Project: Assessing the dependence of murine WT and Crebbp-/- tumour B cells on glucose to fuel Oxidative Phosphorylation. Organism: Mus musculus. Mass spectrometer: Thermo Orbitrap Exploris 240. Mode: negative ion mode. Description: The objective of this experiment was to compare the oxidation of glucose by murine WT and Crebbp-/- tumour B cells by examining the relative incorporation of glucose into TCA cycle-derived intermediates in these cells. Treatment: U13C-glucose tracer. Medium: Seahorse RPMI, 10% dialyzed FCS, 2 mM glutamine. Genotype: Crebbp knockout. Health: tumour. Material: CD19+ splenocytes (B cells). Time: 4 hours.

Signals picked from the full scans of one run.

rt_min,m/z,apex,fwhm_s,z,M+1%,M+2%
15.14,440.881,1.6e5,12,-,-,-
15.14,874.046,1.5e5,15,-,-,-
15.14,86.972,1.5e5,12,-,-,-
15.14,795.416,1.4e5,20,-,-,-
15.14,449.843,1.0e5,8,-,-,-
15.15,579.824,6.7e5,6,-,-,-
15.15,686.276,6.5e5,11,2,54,-
15.15,724.773,5.8e5,14,-,-,-
15.15,568.832,5.7e5,12,-,-,-
15.15,674.797,5.6e5,10,-,-,-
15.15,526.841,5.5e5,6,-,-,-
15.15,866.716,5.3e5,6,-,-,-
15.15,537.833,4.9e5,5,-,-,-
15.15,431.868,4.9e5,7,-,-,-
15.15,772.245,4.8e5,12,2,78,-
15.15,580.312,4.7e5,10,2,82,-
15.15,825.227,4.4e5,6,-,-,-
15.15,754.417,4.3e5,9,-,-,-
15.15,747.788,4.2e5,6,-,-,-
15.15,694.806,4.2e5,7,-,-,-
15.15,652.815,3.8e5,11,-,-,-
15.15,711.434,3.7e5,7,-,-,-
15.15,746.755,3.6e5,12,-,-,-
15.15,705.797,3.6e5,9,-,-,-
15.15,482.871,3.3e5,11,-,-,-
15.15,190.955,3.1e5,15,-,-,-
15.15,154.994,2.9e5,16,-,-,-
15.15,727.779,2.8e5,10,-,-,-
15.15,387.878,2.8e5,10,-,-,-
15.15,296.919,2.7e5,13,-,-,-
15.15,73.976,2.4e5,12,-,-,-
15.15,73.726,2.3e5,12,-,-,-
15.15,399.884,2.2e5,10,-,-,-
15.15,810.070,2.0e5,13,-,-,-
15.15,697.106,1.9e5,15,-,-,-
15.15,708.271,1.7e5,14,-,-,-
15.15,468.856,1.6e5,11,-,-,-
15.15,165.973,1.6e5,14,-,-,-
15.15,580.325,1.6e5,10,-,-,-
15.15,110.216,1.5e5,7,-,-,-
15.15,352.946,1.5e5,13,-,-,-
15.15,76.198,1.5e5,13,-,-,-
15.15,303.903,1.3e5,9,-,-,-
15.15,91.971,1.2e5,10,-,-,-
15.15,85.750,1.2e5,15,-,-,-
15.15,78.229,9.7e4,10,-,-,-
15.17,855.726,5.9e5,7,-,-,-
15.17,91.637,5.8e5,10,-,-,-
15.17,685.788,5.7e5,12,-,-,-
15.17,663.806,5.3e5,6,-,-,-
15.17,739.259,5.2e5,7,2,73,-
15.17,303.909,5.2e5,5,-,-,-
15.17,420.864,5.2e5,8,-,-,-
15.17,454.352,4.7e5,7,2,49,-
15.17,769.770,4.7e5,9,-,-,-
15.17,845.223,4.6e5,7,-,-,-
15.17,389.877,4.5e5,14,-,-,-
15.17,822.753,4.5e5,7,-,-,-
15.17,98.025,4.5e5,193,-,-,-
15.17,416.899,4.3e5,13,-,-,-
15.17,789.738,4.3e5,10,-,-,-
15.17,864.718,4.1e5,9,-,-,-
15.17,183.984,4.1e5,9,-,-,-
15.17,610.824,3.9e5,7,-,-,-
15.17,335.398,3.7e5,12,-,-,-
15.17,115.001,3.7e5,16,-,-,-
15.17,79.863,3.5e5,8,-,-,-
15.17,702.791,3.4e5,6,-,-,-
15.17,83.724,3.2e5,6,-,-,-
15.17,811.762,3.1e5,5,-,-,-
15.17,74.025,3.0e5,34,-,-,-
15.17,495.841,2.9e5,8,-,-,-
15.17,738.111,2.7e5,13,-,-,-
15.17,692.781,2.4e5,11,-,-,-
15.17,354.892,2.3e5,10,-,-,-
15.17,168.962,2.2e5,14,-,-,-
15.17,253.927,2.1e5,14,-,-,-
15.17,736.797,2.1e5,6,-,-,-
15.17,886.725,2.0e5,16,-,-,-
15.17,323.905,2.0e5,8,-,-,-
15.17,747.090,1.9e5,6,-,-,-
15.17,825.394,1.9e5,14,-,-,-
15.17,271.938,1.8e5,10,-,-,-
15.17,402.883,1.7e5,13,-,-,-
15.17,348.912,1.7e5,12,-,-,-
15.17,761.254,1.6e5,7,-,-,-
15.17,352.862,1.6e5,12,-,-,-
15.17,100.983,1.4e5,20,-,-,-
15.17,326.930,1.3e5,8,-,-,-
15.17,436.844,1.2e5,15,-,-,-
15.17,396.861,1.2e5,10,-,-,-
15.17,81.991,1.2e5,10,-,-,-
15.18,310.935,7.3e5,13,-,-,-
15.18,860.047,5.6e5,16,-,-,-
15.18,704.107,4.5e5,7,-,-,-
15.18,124.002,4.1e5,17,-,-,-
15.18,100.002,4.1e5,13,-,-,-
15.18,817.398,3.6e5,14,-,-,-
15.18,719.095,3.3e5,6,-,-,-
15.18,689.452,3.0e5,6,-,-,-
15.18,897.704,2.8e5,10,-,-,-
15.18,838.393,2.8e5,12,-,-,-
15.18,462.868,2.7e5,7,-,-,-
15.18,362.891,2.7e5,13,-,-,-
15.18,790.072,2.5e5,12,-,-,-
15.18,782.077,2.5e5,5,-,-,-
15.18,408.884,2.3e5,12,-,-,-
15.18,803.070,2.3e5,18,-,-,-
15.18,860.381,2.2e5,9,3,95,-
15.18,522.864,2.1e5,7,-,-,-
15.18,668.785,2.0e5,12,-,-,-
15.18,725.441,2.0e5,11,-,-,-
15.18,644.299,1.9e5,7,-,-,-
15.18,622.317,1.9e5,6,-,-,-
15.18,754.750,1.8e5,11,-,-,-
15.18,388.887,1.8e5,12,-,-,-
15.18,205.966,1.7e5,12,-,-,-
15.18,203.087,1.3e5,15,-,-,-
15.18,676.446,1.3e5,7,-,-,-
15.18,895.703,1.0e5,15,-,-,-
15.18,126.709,8.3e4,8,-,-,-
15.20,716.788,7.2e5,8,-,-,-
15.20,356.904,6.1e5,14,-,-,-
15.20,780.761,5.4e5,8,-,-,-
15.20,833.744,5.3e5,10,-,-,-
15.20,717.445,5.3e5,6,-,-,-
15.20,873.378,4.4e5,8,-,-,-
15.20,182.989,4.3e5,13,-,-,-
15.20,792.241,4.0e5,14,-,-,-
15.20,683.774,3.6e5,14,-,-,-
15.20,187.955,3.1e5,13,-,-,-
15.20,136.983,2.9e5,18,-,-,-
15.20,227.948,2.9e5,8,-,-,-
15.20,359.891,2.8e5,12,-,-,-
15.20,246.898,2.7e5,12,-,-,-
15.20,226.928,2.6e5,13,-,-,-
15.20,454.876,2.0e5,12,-,-,-
15.20,268.963,1.8e5,14,-,-,-
15.20,836.750,1.6e5,9,-,-,-
15.20,328.879,1.5e5,10,-,-,-
15.20,808.755,1.4e5,7,-,-,-
15.20,82.085,1.2e5,12,-,-,-
15.21,758.778,3.4e5,12,-,-,-
15.21,122.971,2.7e5,14,-,-,-
15.21,82.974,2.6e5,13,-,-,-
15.21,788.088,2.5e5,13,-,-,-
15.21,676.112,2.4e5,14,-,-,-
15.21,845.723,1.8e5,16,-,-,-
15.21,838.725,1.8e5,14,-,-,-
15.21,99.006,1.5e5,13,-,-,-
15.21,355.901,1.3e5,7,-,-,-
15.21,750.763,1.1e5,7,-,-,-
15.21,745.432,1.1e5,6,-,-,-
15.21,402.884,8.9e4,6,-,-,-
15.21,364.873,8.7e4,11,-,-,-
15.23,400.854,5.6e5,6,-,-,-
15.23,838.056,5.6e5,15,-,-,-
15.23,752.767,2.8e5,16,-,-,-
15.23,164.978,2.7e5,14,-,-,-
15.23,374.890,2.4e5,13,-,-,-
15.23,188.934,2.4e5,6,-,-,-
15.23,774.749,1.6e5,9,-,-,-
15.23,188.956,1.4e5,11,-,-,-
15.23,397.859,1.4e5,9,-,-,-
15.23,165.058,1.3e5,33,-,-,-
15.23,269.958,1.3e5,15,-,-,-
15.23,88.040,1.0e5,272,-,-,-
15.24,101.989,2.8e5,17,-,-,-
15.26,370.873,1.7e5,6,-,-,-
15.26,823.410,1.6e5,22,-,-,-
15.26,844.075,1.3e5,5,-,-,-
15.26,124.040,1.1e5,49,-,-,-
15.27,767.749,2.6e5,15,-,-,-
15.27,180.958,9.9e4,7,-,-,-
15.27,71.014,9.3e4,39,-,-,-
15.27,97.027,7.5e4,9,-,-,-
15.29,372.893,1.3e5,19,-,-,-
15.29,134.047,4.6e4,74,-,-,-
15.31,122.965,1.4e5,5,-,-,-
15.31,186.104,1.4e5,77,-,-,-
15.31,156.943,1.2e5,12,-,-,-
15.31,86.043,7.1e4,24,-,-,-
15.31,127.015,5.0e4,12,-,-,-
15.32,283.032,6.7e4,8,-,-,-
15.32,250.037,6.4e4,10,-,-,-
15.32,134.986,6.1e4,12,-,-,-
15.32,196.936,5.2e4,9,-,-,-
15.34,246.930,5.5e4,6,-,-,-
15.35,200.957,1.1e5,13,-,-,-
15.35,843.381,1.1e5,5,-,-,-
15.35,759.407,1.1e5,6,-,-,-
15.35,878.706,1.0e5,5,-,-,-
15.35,100.988,8.1e4,9,-,-,-
15.35,154.041,7.8e4,42,-,-,-
15.37,91.022,6.4e5,54,-,-,-
15.37,799.725,1.8e5,5,-,-,-
15.37,724.085,1.6e5,5,-,-,-
15.37,832.712,1.5e5,6,-,-,-
15.37,688.764,1.2e5,6,-,-,-
15.37,794.729,1.1e5,6,-,-,-
15.37,830.050,1.1e5,7,-,-,-
15.37,865.371,1.0e5,5,-,-,-
15.37,822.723,8.4e4,7,-,-,-
15.37,821.721,7.9e4,6,-,-,-
15.37,715.756,7.6e4,10,-,-,-
15.37,737.415,7.3e4,5,-,-,-
15.37,787.400,6.6e4,4,-,-,-
15.37,674.268,6.2e4,6,-,-,-
15.37,140.025,6.0e4,63,-,-,-
15.38,620.784,4.3e5,6,-,-,-
15.38,673.766,3.5e5,6,-,-,-
15.38,567.801,3.0e5,5,-,-,-
15.38,640.779,2.8e5,6,-,-,-
15.38,779.730,2.7e5,5,-,-,-
15.38,726.748,2.7e5,6,-,-,-
15.38,693.761,2.5e5,6,-,-,-
15.38,746.743,2.3e5,4,-,-,-
15.38,587.798,1.9e5,6,-,-,-
15.38,662.774,1.7e5,10,-,-,-
15.38,768.738,9.9e4,5,-,-,-
15.38,704.765,8.0e4,5,-,-,-
15.38,621.285,7.2e4,5,-,-,-
15.38,702.095,6.8e4,5,-,-,-
15.38,757.749,6.5e4,4,-,-,-
15.38,810.731,6.3e4,6,-,-,-
15.38,534.815,5.9e4,5,-,-,-
15.38,116.929,5.8e4,12,-,-,-
15.38,641.281,5.6e4,4,-,-,-
15.38,780.231,4.9e4,5,-,-,-
15.40,375.869,6.7e5,6,-,-,-
15.40,355.873,6.6e5,6,1,6,-
15.40,840.699,4.6e5,6,1,15,-
15.40,734.735,3.4e5,6,-,-,-
15.40,562.799,2.9e5,6,-,-,-
15.40,681.753,2.1e5,5,-,-,-
15.40,787.717,1.5e5,4,-,-,-
15.40,648.766,1.5e5,5,-,-,-
15.40,754.730,1.4e5,6,-,-,-
15.40,461.837,1.4e5,7,-,-,-
15.40,609.792,1.0e5,7,-,-,-
15.40,342.883,9.4e4,8,-,-,-
15.40,194.906,9.1e4,4,-,-,-
15.40,807.712,8.3e4,4,-,-,-
15.40,776.725,7.0e4,4,-,-,-
15.40,668.763,6.8e4,6,-,-,-
15.40,356.374,6.8e4,6,2,59,-
15.40,818.717,6.3e4,4,-,-,-
15.40,376.371,6.3e4,4,-,-,-
15.41,456.834,6.1e5,7,-,-,-
15.41,628.771,5.6e5,6,1,16,-
15.41,522.806,5.0e5,6,-,-,-
15.41,575.788,1.9e5,5,-,-,-
15.41,701.748,1.7e5,5,-,-,-
15.41,469.824,1.5e5,5,-,-,-
15.41,595.785,1.5e5,5,-,-,-
15.41,709.735,1.3e5,5,-,-,-
15.41,500.824,1.2e5,6,-,-,-
15.41,284.898,1.1e5,10,-,-,-
15.41,302.891,9.4e4,8,-,-,-
15.41,795.704,8.7e4,4,-,-,-
15.41,670.761,8.6e4,4,-,-,-
15.41,409.356,8.0e4,5,-,-,-
15.41,617.779,6.9e4,4,-,-,-
15.41,712.752,6.3e4,4,-,-,-
15.41,848.684,5.5e4,4,-,-,-
15.41,458.831,4.4e4,5,-,-,-
15.43,363.860,3.8e5,5,-,-,-
15.43,856.673,2.6e5,5,-,-,-
15.43,750.709,2.5e5,5,-,-,-
15.43,383.856,2.4e5,6,-,-,-
15.43,636.757,1.9e5,5,-,-,-
15.43,583.775,1.5e5,4,-,-,-
15.43,689.740,1.4e5,5,-,-,-
15.43,697.726,1.3e5,4,-,-,-
15.43,603.772,1.2e5,4,-,-,-
15.43,656.753,9.8e4,4,-,-,-
15.43,288.896,6.9e4,9,-,-,-
15.43,758.696,6.2e4,4,-,-,-
15.43,684.737,5.4e4,4,-,-,-
15.43,803.691,5.0e4,4,-,-,-
15.43,222.924,4.1e4,11,-,-,-
15.44,472.808,4.2e5,6,-,-,-
15.44,424.829,3.8e5,6,1,26,-
15.44,644.744,3.5e5,5,-,-,-
15.44,538.780,3.5e5,6,-,-,-
15.44,578.773,2.0e5,6,-,-,-
15.44,766.683,1.8e5,5,-,-,-
15.44,872.647,1.6e5,5,-,-,-
15.44,477.811,1.4e5,4,-,-,-
15.44,391.843,1.3e5,5,-,-,-
15.44,652.732,1.3e5,4,-,-,-
15.44,591.762,1.2e5,4,-,-,-
15.44,619.745,8.6e4,4,-,-,-
15.44,622.763,6.3e4,4,-,-,-
15.44,328.888,4.7e4,8,-,-,-
15.44,694.723,4.7e4,5,-,-,-
15.44,394.860,3.6e4,4,-,-,-
15.46,554.754,3.2e5,6,-,-,-
15.46,371.846,2.5e5,5,-,-,-
15.46,660.718,2.4e5,6,-,-,-
15.46,379.833,1.5e5,5,1,26,-
15.46,594.747,1.4e5,6,-,-,-
15.46,516.798,1.4e5,6,-,-,-
15.46,782.657,1.3e5,5,-,-,-
15.46,180.932,1.2e5,11,-,-,-
15.46,368.842,1.2e5,7,-,-,-
15.46,485.798,1.1e5,5,-,-,-
15.46,888.621,1.1e5,5,-,-,-
15.46,599.749,9.3e4,5,-,-,-
15.46,638.737,7.0e4,4,-,-,-
15.46,399.830,6.7e4,5,-,-,-
15.46,607.736,6.6e4,4,-,-,-
15.46,410.834,6.4e4,6,-,-,-
15.46,700.710,6.1e4,4,-,-,-
15.46,474.806,5.4e4,6,-,-,-
15.46,710.700,3.6e4,8,-,-,-
15.48,488.782,2.8e5,7,-,-,-
15.48,440.803,2.4e5,5,1,32,-
15.48,532.772,1.9e5,7,-,-,-
15.48,676.692,1.7e5,6,-,-,-
15.48,493.785,1.2e5,4,-,-,-
15.48,798.630,1.2e5,5,-,-,-
15.48,501.772,1.1e5,5,-,-,-
15.48,654.711,8.6e4,6,-,-,-
15.48,387.821,6.5e4,7,-,-,-
15.48,615.723,6.2e4,4,-,-,-
15.48,556.752,6.1e4,6,-,-,-
15.48,684.679,5.5e4,4,-,-,-
15.48,344.862,4.8e4,7,-,-,-
15.48,732.659,4.5e4,5,-,-,-
15.48,800.630,4.3e4,4,-,-,-
15.48,388.852,4.2e4,7,-,-,-
15.49,570.728,2.3e5,7,-,-,-
15.49,692.666,1.2e5,6,-,-,-
15.49,814.605,1.2e5,6,-,-,-
15.49,610.721,1.1e5,6,-,-,-
15.49,184.929,8.9e4,15,-,-,-
15.49,572.726,7.1e4,7,-,-,-
15.49,509.759,6.6e4,6,-,-,-
15.49,632.729,6.6e4,7,-,-,-
15.49,490.781,6.0e4,6,-,-,-
15.49,694.665,6.0e4,5,-,-,-
15.49,776.650,5.5e4,6,-,-,-
15.49,395.807,3.8e4,6,-,-,-
15.49,628.693,3.8e4,5,-,-,-
15.49,632.696,3.8e4,4,-,-,-
15.51,382.818,6.2e5,21,1,6,24
15.51,200.942,3.9e5,14,-,-,-
15.51,504.757,2.0e5,20,-,-,-
15.51,548.746,2.0e5,8,-,-,-
15.51,304.870,1.4e5,14,-,-,-
15.51,456.777,1.2e5,7,1,49,-
15.51,708.640,1.1e5,15,1,39,45
15.51,426.808,9.8e4,21,-,-,-
15.51,626.695,9.3e4,7,-,-,-
15.51,670.685,8.7e4,9,-,-,-
15.51,506.754,6.5e4,12,-,-,-
15.51,550.744,5.9e4,11,-,-,-
15.51,792.623,5.5e4,7,-,-,-
15.51,700.653,5.2e4,8,-,-,-
15.51,517.746,5.1e4,4,-,-,-
15.51,816.604,4.9e4,7,-,-,-
15.51,732.684,4.0e4,5,-,-,-
15.52,586.702,2.1e5,17,-,-,-
15.52,140.940,1.5e5,14,-,-,-
15.52,830.579,9.2e4,15,-,-,-
15.52,648.703,8.4e4,15,-,-,-
15.52,504.782,7.1e4,14,-,-,-
15.52,522.728,6.2e4,15,-,-,-
15.52,545.742,6.1e4,7,-,-,-
15.52,161.957,6.1e4,14,-,-,-
15.52,832.577,5.9e4,7,-,-,-
15.52,526.764,5.8e4,14,-,-,-
15.52,546.741,4.9e4,12,-,-,-
15.52,587.733,4.5e4,6,-,-,-
15.52,657.689,4.0e4,6,-,-,-
15.52,116.962,4.0e4,5,-,-,-
15.52,537.755,3.8e4,14,-,-,-
15.52,647.671,3.8e4,12,-,-,-
15.54,464.764,5.8e5,18,1,8,24
15.54,520.730,1.5e5,16,-,-,-
15.54,686.659,9.9e4,13,-,-,-
15.54,846.553,7.7e4,14,-,-,-
15.54,626.720,6.4e4,14,-,-,-
15.54,588.700,5.9e4,16,-,-,-
15.54,642.669,5.8e4,14,-,-,-
15.54,808.596,5.2e4,16,-,-,-
15.54,748.658,5.2e4,7,-,-,-
15.54,553.729,5.0e4,10,-,-,-
15.54,786.614,5.0e4,14,-,-,-
15.54,86.985,4.9e4,14,-,-,-
15.54,848.551,4.5e4,14,-,-,-
15.54,217.066,4.5e4,230,-,-,-
15.54,282.888,4.4e4,13,-,-,-
15.54,525.733,3.9e4,12,-,-,-
15.54,606.712,3.6e4,12,-,-,-
15.54,770.640,3.6e4,14,-,-,-
15.55,398.792,5.1e5,16,1,5,30
15.55,156.952,3.8e5,15,-,-,-
15.55,194.908,3.7e5,12,-,-,-
